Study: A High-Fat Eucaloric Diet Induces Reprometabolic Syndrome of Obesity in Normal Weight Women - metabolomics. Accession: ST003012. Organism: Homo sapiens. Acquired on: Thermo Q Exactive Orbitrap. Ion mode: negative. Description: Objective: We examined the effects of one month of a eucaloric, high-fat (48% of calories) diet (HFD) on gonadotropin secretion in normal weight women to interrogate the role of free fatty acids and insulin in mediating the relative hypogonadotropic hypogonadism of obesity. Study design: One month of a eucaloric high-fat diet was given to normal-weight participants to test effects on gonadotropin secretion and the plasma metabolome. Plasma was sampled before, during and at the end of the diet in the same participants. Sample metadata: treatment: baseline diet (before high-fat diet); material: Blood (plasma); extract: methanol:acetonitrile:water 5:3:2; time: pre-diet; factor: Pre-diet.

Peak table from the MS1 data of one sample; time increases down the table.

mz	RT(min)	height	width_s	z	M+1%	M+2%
118.926	0.08	2.2e5	2	-	-	-
118.926	0.10	2.2e5	6	1	3	-
311.014	0.10	1.1e4	10	-	-	-
83.026	0.11	1.5e4	7	-	-	-
176.895	0.11	1.0e4	13	-	-	-
253.988	0.12	1.4e4	5	-	-	-
229.930	0.12	1.3e4	20	-	-	-
144.056	0.15	1.1e4	20	-	-	-
116.924	0.16	5.9e4	4	-	-	-
115.002	0.16	2.1e4	10	-	-	-
153.913	0.16	1.3e4	24	-	-	-
165.018	0.16	1.2e4	6	-	-	-
147.040	0.16	1.1e4	11	-	-	-
142.974	0.16	1.1e4	18	-	-	-
340.796	0.16	1.0e4	9	-	-	-
171.048	0.16	1.0e4	26	-	-	-
207.105	0.16	1.0e4	5	-	-	-
198.901	0.19	1.3e4	21	-	-	-
116.923	0.20	4.4e4	6	-	-	-
117.932	0.24	1.1e4	7	-	-	-
131.035	0.25	1.2e4	3	-	-	-
116.923	0.26	4.6e4	8	-	-	-
115.002	0.26	1.3e4	5	-	-	-
118.926	0.31	2.3e5	16	-	-	-
76.969	0.31	2.1e5	6	-	-	-
144.974	0.31	1.1e4	16	-	-	-
100.998	0.32	1.5e5	5	-	-	-
131.035	0.32	1.4e4	3	-	-	-
115.002	0.34	1.2e4	7	-	-	-
200.858	0.34	1.1e4	16	-	-	-
116.961	0.36	2.2e4	9	-	-	-
105.029	0.38	1.1e4	17	-	-	-
116.924	0.38	5.4e4	5	-	-	-
117.932	0.38	1.2e4	5	-	-	-
145.051	0.39	2.1e4	7	-	-	-
172.965	0.39	1.4e4	11	-	-	-
193.926	0.39	1.0e4	12	-	-	-
76.969	0.40	2.1e5	5	-	-	-
210.900	0.40	1.2e4	25	-	-	-
112.026	0.40	1.2e4	9	-	-	-
